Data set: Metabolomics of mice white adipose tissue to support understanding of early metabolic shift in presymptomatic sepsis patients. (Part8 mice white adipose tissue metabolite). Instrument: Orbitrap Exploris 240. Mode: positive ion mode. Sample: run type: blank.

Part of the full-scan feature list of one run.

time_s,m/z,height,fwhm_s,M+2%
710,70.073,6.9e4,12,-
710,309.241,6.4e4,6,-
710,481.891,6.2e4,7,-
710,684.203,6.2e4,16,-
710,152.969,6.1e4,4,-
710,331.889,5.9e4,9,-
710,730.531,1.0e5,8,-
710,653.406,7.1e4,6,-
710,313.237,6.8e4,4,-
710,106.086,6.4e4,13,-
710,521.773,5.5e4,9,-
710,533.340,5.2e4,6,-
711,271.206,1.2e5,7,-
711,313.310,1.0e5,24,-
711,197.154,8.2e4,131,-
711,183.174,7.1e4,5,-
711,206.988,6.2e4,10,-
712,528.768,5.7e4,3,-
712,571.461,2.2e5,9,-
712,87.084,1.9e5,10,-
712,193.122,7.0e4,3,-
712,246.178,6.2e4,3,-
713,88.022,7.0e4,22,-
713,244.227,6.7e4,10,-
713,282.204,6.2e4,8,-
713,207.174,6.0e4,7,-
713,199.133,5.6e4,5,-
713,150.112,5.3e4,3,-
714,350.947,9.3e4,188,-
714,174.962,8.1e4,16,-
714,446.802,7.9e4,37,-
714,472.780,7.8e4,54,-
714,543.842,7.5e4,10,-
714,237.185,6.9e4,27,-
714,564.359,6.6e4,18,-
714,361.222,6.6e4,12,-
714,434.852,6.4e4,24,-
714,196.126,5.3e4,4,-
714,511.328,8.5e4,5,-
714,315.134,8.4e4,112,-
714,587.868,6.9e4,4,-
714,187.133,6.1e4,5,-
715,348.275,9.9e4,4,-
715,163.075,7.0e4,3,-
715,257.247,6.7e4,13,-
715,565.854,6.1e4,5,-
716,377.229,2.2e5,5,-
716,270.279,1.8e5,7,-
716,686.505,1.8e5,9,-
716,103.075,7.3e4,43,-
716,551.345,6.3e4,16,-
716,267.231,5.6e4,4,-
716,121.954,5.4e4,5,-
716,207.159,7.7e4,59,-
716,297.242,7.4e4,8,-
716,336.326,7.1e4,15,-
716,229.143,6.2e4,4,-
716,369.429,6.0e4,5,-
716,380.301,5.5e4,5,-
717,573.359,7.4e4,10,-
717,538.539,6.5e4,6,-
717,153.127,6.5e4,9,-
718,303.253,8.2e4,3,-
718,113.096,7.6e4,34,-
718,631.392,6.8e4,7,-
718,200.165,9.9e4,7,-
718,537.462,7.0e4,11,-
718,225.185,6.1e4,7,-
719,131.070,8.2e4,66,-
719,269.211,6.5e4,10,-
719,245.051,6.2e4,7,-
720,300.290,3.8e5,5,-
720,395.356,8.0e4,8,-
720,143.070,7.7e4,44,-
720,415.211,6.5e4,9,-
720,320.921,6.3e4,9,-
720,144.102,5.9e4,8,-
720,388.394,2.8e5,7,-
720,642.479,2.3e5,9,-
720,183.138,8.6e4,93,-
720,347.125,7.7e4,19,-
720,653.407,7.5e4,9,-
720,125.032,6.9e4,6,-
720,193.122,6.2e4,5,-
721,322.272,8.0e4,3,-
721,97.101,6.8e4,39,-
721,142.086,5.4e4,5,-
721,213.112,5.1e4,5,-
722,598.453,3.0e5,9,-
722,533.280,1.9e5,7,-
722,207.174,6.9e4,10,-
722,168.102,5.5e4,5,-
723,326.147,6.6e4,7,-
723,152.969,5.6e4,9,-
723,127.075,8.9e4,53,-
724,587.868,7.7e4,7,-
724,579.361,7.2e4,6,-
724,359.243,7.0e4,7,-
724,106.086,6.6e4,7,-
724,148.097,4.7e4,3,-
725,554.429,2.6e5,8,-
725,535.335,8.8e4,27,-
725,85.101,6.7e4,7,-
725,257.248,6.0e4,10,-
725,135.102,5.9e4,17,-
725,686.505,1.1e5,5,-
725,230.890,7.9e4,7,-
725,507.793,7.6e4,32,-
725,93.070,6.2e4,4,-
725,632.277,5.6e4,5,-
725,521.773,5.4e4,11,-
725,481.891,5.3e4,5,-
725,503.799,5.3e4,6,-
726,746.562,9.9e4,7,-
726,139.112,8.7e4,143,-
726,206.988,6.3e4,7,-
726,144.102,6.1e4,12,-
726,156.102,6.0e4,15,-
727,565.855,6.8e4,20,-
727,184.133,6.5e4,20,-
727,276.225,4.7e4,5,-
727,388.342,1.6e5,7,-
727,760.463,7.6e4,11,-
727,319.284,7.4e4,22,-
727,631.393,7.1e4,5,-
727,185.154,6.9e4,12,-
727,154.123,6.2e4,8,-
727,114.066,6.2e4,16,-
727,336.326,5.9e4,3,-
727,309.227,5.8e4,5,-
727,637.468,5.3e4,7,-
728,313.177,5.5e4,5,-
729,510.400,2.2e5,9,-
729,543.842,8.2e4,76,-
729,88.039,7.3e4,24,-
729,244.227,7.3e4,12,-
729,533.341,6.5e4,5,-
729,595.372,6.4e4,12,-
729,244.191,7.6e4,89,-
729,521.829,7.2e4,18,-
730,702.537,1.2e5,8,-
730,230.183,7.3e4,5,-
730,538.539,7.3e4,9,-
731,511.404,8.6e4,7,-
731,193.159,7.2e4,21,-
731,402.358,6.3e4,11,-
731,121.954,5.8e4,11,-
731,132.102,5.1e4,9,-
731,658.510,1.9e5,7,-
731,730.531,9.5e4,8,-
731,172.170,9.2e4,120,-
731,518.812,8.8e4,43,-
731,136.062,7.4e4,18,-
731,512.416,7.3e4,12,-
732,267.230,9.6e4,12,-
732,215.126,6.9e4,7,-
733,326.147,6.3e4,6,-
733,532.710,6.0e4,6,-
733,614.484,2.0e5,8,-
733,344.316,2.0e5,5,-
733,466.374,1.7e5,9,-
733,469.296,6.6e4,20,-
733,503.799,6.4e4,3,-
734,474.415,1.0e5,33,-
734,253.946,6.9e4,30,-
734,129.048,6.4e4,13,-
734,804.490,6.1e4,13,-
735,297.279,1.9e5,7,-
735,114.055,7.9e4,18,-
735,288.290,5.8e4,7,-
735,632.277,5.4e4,6,-
735,337.271,1.0e5,12,-
735,269.211,7.6e4,20,-
735,282.204,6.4e4,4,-
735,154.123,5.7e4,4,-
735,318.264,5.4e4,8,-
736,491.309,7.9e4,35,-
736,369.384,7.2e4,19,-
736,489.314,6.8e4,7,-
736,177.956,6.3e4,13,-
736,206.988,6.1e4,5,-
736,180.102,5.3e4,7,-
737,570.458,2.6e5,8,-
737,686.505,1.4e5,7,-
737,89.964,7.0e4,33,-
737,285.206,6.4e4,7,-
737,237.221,6.7e4,28,-
737,538.539,6.1e4,7,-
737,361.222,6.0e4,20,-
738,190.988,8.2e4,22,-
738,229.143,6.9e4,12,-
738,521.773,5.8e4,4,-
738,133.959,5.5e4,6,-
739,642.479,2.1e5,8,-
739,343.296,8.0e4,24,-
739,119.086,6.0e4,10,-
739,526.431,2.7e5,7,-
739,306.300,6.3e4,5,-
740,309.240,9.2e4,29,-
740,287.258,8.1e4,9,-
740,85.101,6.6e4,16,-
740,287.269,6.5e4,10,-
740,513.416,6.3e4,4,-
740,528.768,5.6e4,4,-
741,480.374,9.7e4,31,-
741,258.214,9.5e4,191,-
741,193.970,8.1e4,43,-
741,297.242,7.1e4,53,-
741,187.133,7.0e4,27,-
741,88.022,6.7e4,12,-
741,218.211,5.2e4,5,-
741,300.290,8.4e4,35,-
741,469.329,7.4e4,7,-
741,168.102,6.6e4,11,-
741,193.159,6.5e4,8,-
741,549.507,6.0e4,7,-
741,532.710,5.6e4,5,-
741,148.973,5.3e4,3,-
742,422.347,1.1e5,14,-
742,185.154,7.8e4,22,-
742,202.144,6.1e4,11,-
742,106.086,4.9e4,5,-
743,482.405,2.9e5,7,-
743,337.932,7.2e4,9,-
743,67.054,6.4e4,6,-
743,158.962,6.3e4,6,-
743,87.077,2.2e5,37,-
743,670.233,7.9e4,5,-
743,257.267,7.5e4,6,-
743,359.243,7.5e4,37,-
743,174.962,7.3e4,63,-
743,440.382,6.6e4,5,-
743,609.881,5.9e4,4,-
743,332.289,5.5e4,6,-
743,470.812,5.3e4,5,-
744,598.452,2.1e5,8,-
744,385.379,2.0e5,7,-
744,197.117,7.7e4,22,-
744,154.123,6.2e4,13,-
745,289.274,3.1e5,7,-
745,438.379,2.8e5,7,-
745,267.268,6.3e4,22,-
745,257.248,6.0e4,6,-
745,306.300,5.7e4,4,-
746,479.371,3.4e5,34,-
746,439.379,2.2e5,26,-
746,394.353,2.1e5,8,-
746,684.297,5.8e4,10,-
746,350.326,1.9e5,9,-
746,323.916,9.7e4,62,-
746,73.969,7.1e4,16,-
746,503.799,6.8e4,7,-
746,313.310,6.7e4,43,-
746,177.956,6.4e4,5,-
747,427.303,2.0e5,8,-
747,377.326,1.1e5,8,-
747,152.969,8.4e4,7,-
747,415.211,7.0e4,72,-
747,481.891,6.7e4,9,-
747,114.066,6.7e4,9,-
747,150.113,5.5e4,6,-
748,554.428,2.3e5,7,-
748,495.224,8.0e4,14,-
748,528.768,6.8e4,26,-
748,333.300,2.4e5,11,-
748,305.247,8.4e4,5,-
748,564.359,8.0e4,31,-
748,448.350,6.9e4,7,-
748,716.437,6.8e4,16,-
748,233.175,6.8e4,31,-
748,183.174,6.3e4,22,-
748,256.300,5.7e4,7,-
748,148.977,5.2e4,5,-
749,649.303,9.0e4,79,-
749,127.112,7.2e4,43,-
749,422.311,5.9e4,7,-
750,348.275,2.5e5,6,-
750,103.050,7.4e4,16,-
750,434.852,6.3e4,23,-
750,551.346,6.2e4,11,-
750,632.277,6.5e4,7,-
750,225.111,6.4e4,14,-
750,587.868,6.4e4,26,-
750,268.227,6.2e4,6,-
750,225.185,5.8e4,11,-
750,106.086,5.7e4,3,-
750,257.248,5.6e4,5,-
751,272.258,8.0e4,34,-
751,532.710,7.3e4,5,-
751,196.126,7.0e4,28,-
751,369.384,6.7e4,11,-
751,593.442,6.3e4,16,-
751,104.071,5.5e4,7,-
752,85.101,5.3e4,5,-
752,146.118,5.2e4,6,-
752,510.400,2.0e5,9,-
752,297.082,8.2e4,3,-
752,253.142,6.5e4,34,-
752,67.054,6.1e4,14,-
752,135.080,6.0e4,7,-
753,546.488,9.4e4,37,-
753,285.298,8.4e4,116,-
754,760.578,8.2e4,9,-
754,136.990,8.1e4,86,-
754,200.165,7.2e4,10,-
754,144.102,7.0e4,24,-
754,207.138,6.3e4,5,-
754,496.421,6.2e4,14,-
754,119.086,5.4e4,9,-
754,557.349,7.7e4,14,-
754,601.374,7.6e4,11,-
755,716.552,1.5e5,11,-
755,129.055,9.0e4,61,-
755,114.055,5.8e4,13,-
755,158.118,5.6e4,11,-
756,538.539,6.8e4,16,-
756,337.932,6.5e4,10,-
756,206.988,6.5e4,31,-
756,230.890,6.3e4,15,-
756,89.964,5.5e4,5,-
756,88.039,5.3e4,11,-
756,113.096,6.7e4,22,-
756,319.284,6.5e4,18,-
756,454.767,5.8e4,6,-
756,253.946,5.7e4,5,-
757,481.817,8.5e4,20,-
757,190.988,7.1e4,22,-
757,187.096,6.7e4,23,-
757,684.203,6.6e4,16,-
757,257.267,5.9e4,7,-
757,470.812,5.9e4,9,-
757,195.101,5.7e4,4,-
758,70.073,6.7e4,54,-
758,106.086,6.7e4,12,-
758,282.204,6.3e4,6,-
758,193.159,6.2e4,9,-
758,246.178,6.0e4,12,-
758,717.556,5.9e4,4,-
758,133.959,5.4e4,8,-
758,207.174,6.3e4,21,-
758,152.969,6.0e4,3,-
758,513.417,5.7e4,9,-
759,213.160,8.7e4,101,-
759,127.112,7.5e4,9,-
759,347.125,7.4e4,13,-
759,130.123,6.2e4,6,-
759,288.290,5.7e4,6,-
760,202.144,6.2e4,5,-
760,422.311,5.8e4,9,-
760,326.147,5.6e4,12,-
760,343.296,5.1e4,8,-
760,672.526,2.5e5,12,-
760,600.698,8.9e4,67,-
760,75.100,5.2e4,10,-
761,230.183,6.5e4,35,-
762,127.075,6.8e4,9,-
762,199.133,7.0e4,37,-
762,355.287,6.3e4,10,-
762,150.112,6.1e4,12,-
762,285.206,5.8e4,5,-
763,628.500,3.1e5,12,-
763,631.392,7.0e4,16,-
763,522.753,6.0e4,5,-
764,237.185,7.3e4,18,-
764,129.048,6.8e4,14,-
764,571.429,5.8e4,3,-
764,158.962,5.7e4,8,-
764,440.267,6.0e4,6,-
765,111.080,7.6e4,128,-
765,163.075,6.7e4,32,-
765,253.946,6.5e4,7,-
766,584.473,4.1e5,12,-
766,139.075,9.0e4,64,-
766,517.778,8.9e4,139,-
766,155.047,6.4e4,5,-
766,609.881,6.4e4,10,-
766,365.303,6.2e4,18,-
766,499.765,6.0e4,5,-
766,760.464,5.9e4,9,-
766,471.796,4.8e4,5,-
766,469.296,7.3e4,15,-
766,551.345,6.5e4,8,-
766,549.507,6.0e4,10,-
766,225.185,5.6e4,8,-
767,347.125,6.2e4,5,-
767,168.102,5.8e4,12,-
767,184.133,5.8e4,18,-
767,225.111,5.2e4,5,-
768,177.956,6.9e4,23,-
768,97.101,6.7e4,30,-
768,197.154,8.8e4,82,-
768,521.773,7.9e4,23,-
768,684.203,6.7e4,10,-
768,331.889,5.8e4,5,-
768,556.442,5.7e4,9,-
769,285.221,1.2e5,7,-
769,540.447,4.0e5,12,-
769,88.022,6.5e4,25,-
769,158.962,5.9e4,9,-
769,88.039,5.8e4,8,-
